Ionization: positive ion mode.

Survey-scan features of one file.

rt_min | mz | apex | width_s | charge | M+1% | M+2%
9.11 | 130.972 | 4.6e1 | 7 | - | - | -
9.12 | 425.117 | 5.8e1 | 7 | - | - | -
9.12 | 467.219 | 4.3e1 | 4 | - | - | -
9.12 | 111.988 | 2.6e1 | 10 | - | - | -
9.12 | 115.966 | 1.6e1 | 5 | - | - | -
9.13 | 440.076 | 1.7e1 | 3 | - | - | -
9.14 | 389.168 | 6.2e1 | 7 | - | - | -
9.16 | 119.051 | 1.4e1 | 5 | - | - | -
9.17 | 130.969 | 4.4e1 | 6 | - | - | -
9.17 | 288.283 | 5.2e1 | 3 | - | - | -
9.17 | 115.973 | 2.0e1 | 5 | - | - | -
9.18 | 434.220 | 1.5e1 | 4 | - | - | -
9.18 | 112.964 | 1.3e1 | 5 | - | - | -
9.19 | 154.992 | 2.4e1 | 4 | - | - | -
9.21 | 169.977 | 1.9e1 | 8 | - | - | -
9.21 | 241.883 | 1.5e1 | 3 | - | - | -
9.22 | 128.959 | 4.3e1 | 3 | - | - | -
9.23 | 100.515 | 1.5e1 | 5 | - | - | -
9.26 | 139.990 | 2.3e1 | 14 | - | - | -
9.27 | 186.956 | 4.3e1 | 10 | - | - | -
9.28 | 112.020 | 5.5e1 | 55 | - | - | -
9.28 | 319.215 | 2.2e1 | 3 | - | - | -
9.28 | 113.969 | 6.1e1 | 19 | - | - | -
9.28 | 130.014 | 1.7e1 | 5 | - | - | -
9.29 | 111.989 | 2.1e1 | 8 | - | - | -
9.31 | 158.004 | 2.9e1 | 11 | - | - | -
9.31 | 319.221 | 2.1e1 | 3 | - | - | -
9.32 | 128.955 | 4.7e1 | 12 | - | - | -
9.32 | 115.966 | 1.7e1 | 9 | - | - | -
9.33 | 143.963 | 1.7e1 | 8 | - | - | -
9.34 | 301.206 | 2.2e1 | 2 | - | - | -
9.36 | 241.879 | 1.4e1 | 4 | - | - | -
9.39 | 186.959 | 4.5e1 | 18 | - | - | -
9.39 | 158.008 | 3.2e1 | 3 | - | - | -
9.42 | 115.970 | 2.1e1 | 14 | - | - | -
9.43 | 288.282 | 2.4e1 | 5 | - | - | -
9.44 | 111.989 | 2.0e1 | 3 | - | - | -
9.44 | 154.988 | 2.0e1 | 5 | - | - | -
9.45 | 417.212 | 1.8e1 | 6 | - | - | -
9.47 | 182.978 | 1.7e1 | 5 | - | - | -
9.47 | 111.986 | 1.5e1 | 4 | - | - | -
9.50 | 143.961 | 2.0e1 | 5 | - | - | -
9.50 | 241.880 | 1.8e1 | 6 | - | - | -
9.52 | 139.990 | 2.5e1 | 7 | - | - | -
9.52 | 184.982 | 1.8e1 | 6 | - | - | -
9.53 | 111.526 | 1.8e1 | 6 | - | - | -
9.54 | 158.005 | 3.1e1 | 33 | - | - | -
9.56 | 112.961 | 1.4e1 | 5 | - | - | -
9.56 | 169.982 | 1.4e1 | 5 | - | - | -
9.56 | 110.023 | 3.3e1 | 44 | - | - | -
9.56 | 184.988 | 1.5e1 | 5 | - | - | -
9.57 | 130.970 | 4.6e1 | 25 | - | - | -
9.57 | 159.970 | 1.5e1 | 2 | - | - | -
9.59 | 128.958 | 3.7e1 | 4 | - | - | -
9.60 | 113.968 | 5.9e1 | 39 | - | - | -
9.60 | 141.963 | 4.6e1 | 41 | - | - | -
9.61 | 128.955 | 5.1e1 | 30 | - | - | -
9.62 | 111.988 | 2.1e1 | 5 | - | - | -
9.64 | 186.957 | 4.3e1 | 5 | - | - | -
9.66 | 182.985 | 1.5e1 | 4 | - | - | -
9.70 | 112.967 | 1.4e1 | 9 | - | - | -
9.72 | 186.961 | 2.9e1 | 5 | - | - | -
9.72 | 952.801 | 1.6e1 | 4 | - | - | -
9.72 | 1179.797 | 5.2e1 | 4 | - | - | -
9.72 | 1191.025 | 4.0e1 | 4 | - | - | -
9.72 | 100.515 | 2.3e1 | 12 | - | - | -
9.73 | 1191.273 | 4.3e1 | 5 | - | - | -
9.74 | 947.426 | 3.0e1 | 2 | - | - | -
9.74 | 944.230 | 2.4e1 | 4 | - | - | -
9.74 | 130.010 | 2.0e1 | 25 | - | - | -
9.74 | 154.990 | 2.0e1 | 4 | - | - | -
9.74 | 115.972 | 1.5e1 | 2 | - | - | -
9.75 | 1179.048 | 5.9e1 | 7 | - | - | -
9.75 | 111.989 | 2.2e1 | 12 | - | - | -
9.75 | 111.524 | 1.7e1 | 10 | - | - | -
9.76 | 943.430 | 3.6e1 | 5 | - | - | -
9.76 | 241.875 | 1.5e1 | 7 | - | - | -
9.77 | 130.971 | 4.3e1 | 30 | - | - | -
9.77 | 943.234 | 2.2e1 | 5 | - | - | -
9.77 | 143.959 | 1.4e1 | 3 | - | - | -
9.78 | 943.835 | 5.0e1 | 8 | - | - | -
9.78 | 947.416 | 3.2e1 | 5 | - | - | -
9.78 | 1192.297 | 2.1e1 | 4 | - | - | -
9.78 | 955.414 | 1.4e1 | 6 | - | - | -
9.78 | 953.823 | 3.3e1 | 6 | - | - | -
9.78 | 1178.778 | 2.6e1 | 9 | - | - | -
9.78 | 1190.797 | 2.1e1 | 5 | - | - | -
9.78 | 945.029 | 1.9e1 | 5 | - | - | -
9.78 | 1187.295 | 1.4e1 | 5 | - | - | -
9.78 | 964.207 | 1.4e1 | 6 | - | - | -
9.79 | 943.625 | 6.2e1 | 9 | - | - | -
9.79 | 953.019 | 4.8e1 | 5 | - | - | -
9.79 | 1192.052 | 4.5e1 | 4 | - | - | -
9.79 | 1184.521 | 1.8e1 | 3 | - | - | -
9.79 | 111.527 | 1.7e1 | 11 | - | - | -
9.79 | 956.821 | 1.5e1 | 5 | - | - | -
9.80 | 944.214 | 4.2e1 | 5 | - | - | -
9.80 | 947.220 | 3.1e1 | 5 | - | - | -
9.80 | 1180.303 | 3.1e1 | 7 | - | - | -
9.80 | 946.618 | 2.5e1 | 6 | - | - | -
9.80 | 957.429 | 1.6e1 | 5 | - | - | -
9.81 | 1191.285 | 6.1e1 | 6 | 2 | 75 | -
9.81 | 944.029 | 5.3e1 | 3 | - | - | -
9.81 | 943.440 | 4.3e1 | 8 | - | - | -
9.81 | 944.427 | 4.1e1 | 9 | - | - | -
9.81 | 1191.035 | 4.0e1 | 4 | 2 | 170 | -
9.81 | 947.038 | 2.6e1 | 7 | - | - | -
9.81 | 952.826 | 2.5e1 | 8 | - | - | -
9.82 | 953.428 | 6.9e1 | 9 | - | - | -
9.82 | 1179.023 | 6.4e1 | 6 | 2 | 152 | -
9.82 | 953.625 | 4.2e1 | 6 | - | - | -
9.82 | 944.643 | 3.1e1 | 6 | - | - | -
9.82 | 1183.303 | 2.9e1 | 3 | - | - | -
9.83 | 953.218 | 6.0e1 | 6 | 1 | 35 | -
9.83 | 100.514 | 2.8e1 | 19 | - | - | -
9.83 | 115.970 | 2.0e1 | 7 | - | - | -
9.83 | 110.022 | 2.8e1 | 14 | - | - | -
9.84 | 946.637 | 2.2e1 | 2 | - | - | -
9.84 | 169.980 | 2.0e1 | 8 | - | - | -
9.85 | 182.974 | 1.9e1 | 7 | - | - | -
9.96 | 143.964 | 1.6e1 | 7 | - | - | -
9.96 | 130.016 | 1.5e1 | 7 | - | - | -
9.98 | 139.991 | 2.5e1 | 12 | - | - | -
10.00 | 387.174 | 3.1e1 | 3 | - | - | -
10.02 | 111.527 | 1.5e1 | 6 | - | - | -
10.04 | 446.229 | 3.9e1 | 4 | - | - | -
10.06 | 460.245 | 6.6e1 | 8 | - | - | -
10.07 | 110.023 | 2.8e1 | 39 | - | - | -
10.07 | 112.520 | 1.4e1 | 7 | - | - | -
10.08 | 128.955 | 3.6e1 | 14 | - | - | -
10.08 | 461.242 | 2.4e1 | 7 | - | - | -
10.11 | 113.970 | 5.0e1 | 43 | - | - | -
10.11 | 241.878 | 1.6e1 | 10 | - | - | -
10.13 | 130.014 | 1.6e1 | 4 | - | - | -
10.14 | 158.004 | 2.9e1 | 8 | - | - | -
10.14 | 111.986 | 2.0e1 | 3 | - | - | -
10.15 | 154.991 | 2.0e1 | 8 | - | - | -
10.16 | 318.293 | 4.8e1 | 3 | - | - | -
10.16 | 115.972 | 1.8e1 | 10 | - | - | -
10.17 | 130.968 | 3.8e1 | 7 | - | - | -
10.17 | 143.963 | 1.6e1 | 4 | - | - | -
10.17 | 241.883 | 1.4e1 | 5 | - | - | -
10.18 | 101.075 | 1.5e1 | 3 | - | - | -
10.19 | 338.233 | 3.3e1 | 4 | - | - | -
10.20 | 135.118 | 3.2e1 | 6 | - | - | -
10.21 | 135.121 | 3.8e1 | 12 | - | - | -
10.21 | 186.957 | 3.2e1 | 6 | - | - | -
10.21 | 487.231 | 1.4e1 | 5 | - | - | -
10.22 | 100.513 | 2.6e1 | 19 | - | - | -
10.22 | 111.988 | 1.6e1 | 4 | - | - | -
10.23 | 346.283 | 7.2e1 | 9 | - | - | -
10.23 | 130.971 | 3.4e1 | 32 | - | - | -
10.24 | 191.176 | 2.5e1 | 4 | - | - | -
10.24 | 184.984 | 1.9e1 | 4 | - | - | -
10.26 | 360.292 | 5.2e1 | 11 | - | - | -
10.27 | 732.232 | 3.2e1 | 4 | - | - | -
10.28 | 569.211 | 2.4e1 | 4 | - | - | -
10.29 | 677.317 | 4.4e1 | 3 | - | - | -
10.31 | 143.964 | 1.6e1 | 3 | - | - | -
10.32 | 151.100 | 1.7e1 | 10 | - | - | -
10.32 | 404.319 | 8.1e1 | 7 | - | - | -
10.32 | 154.992 | 2.4e1 | 6 | - | - | -
10.32 | 703.288 | 1.6e1 | 6 | - | - | -
10.32 | 615.255 | 1.5e1 | 4 | - | - | -
10.33 | 1376.593 | 1.6e1 | 4 | - | - | -
10.34 | 366.131 | 5.6e1 | 5 | 2 | 44 | -
10.34 | 243.204 | 3.0e1 | 4 | - | - | -
10.35 | 705.279 | 6.7e1 | 8 | 2 | 72 | -
10.35 | 368.127 | 5.2e1 | 7 | - | - | -
10.35 | 702.290 | 4.0e1 | 3 | - | - | -
10.35 | 733.239 | 3.9e1 | 4 | - | - | -
10.35 | 376.285 | 3.5e1 | 7 | - | - | -
10.35 | 571.208 | 2.7e1 | 9 | - | - | -
10.35 | 673.257 | 1.8e1 | 4 | - | - | -
10.35 | 1210.301 | 1.8e1 | 4 | - | - | -
10.35 | 1043.906 | 1.4e1 | 3 | - | - | -
10.36 | 677.332 | 6.9e1 | 3 | - | - | -
10.36 | 515.291 | 4.6e1 | 6 | - | - | -
10.36 | 704.781 | 3.7e1 | 6 | - | - | -
10.36 | 336.247 | 3.1e1 | 3 | - | - | -
10.36 | 706.787 | 2.5e1 | 7 | - | - | -
10.36 | 368.634 | 2.0e1 | 6 | - | - | -
10.36 | 572.201 | 1.7e1 | 7 | - | - | -
10.36 | 575.218 | 1.6e1 | 9 | - | - | -
10.36 | 1043.428 | 1.6e1 | 4 | - | - | -
10.37 | 335.247 | 8.0e1 | 8 | - | - | -
10.39 | 158.003 | 2.9e1 | 12 | - | - | -
10.40 | 113.967 | 3.8e1 | 6 | - | - | -
10.40 | 968.253 | 1.8e1 | 6 | - | - | -
10.41 | 111.524 | 2.1e1 | 20 | - | - | -
10.43 | 158.964 | 8.3e1 | 15 | - | - | -
10.44 | 477.257 | 4.5e1 | 8 | - | - | -
10.45 | 140.998 | 1.9e1 | 8 | - | - | -
10.46 | 143.962 | 1.7e1 | 5 | - | - | -
10.47 | 521.233 | 2.7e1 | 3 | - | - | -
10.47 | 977.629 | 1.4e1 | 8 | - | - | -
10.48 | 141.961 | 4.6e1 | 6 | - | - | -
10.48 | 115.971 | 2.1e1 | 6 | - | - | -
10.49 | 186.958 | 2.6e1 | 5 | - | - | -
10.49 | 181.125 | 2.1e1 | 8 | - | - | -
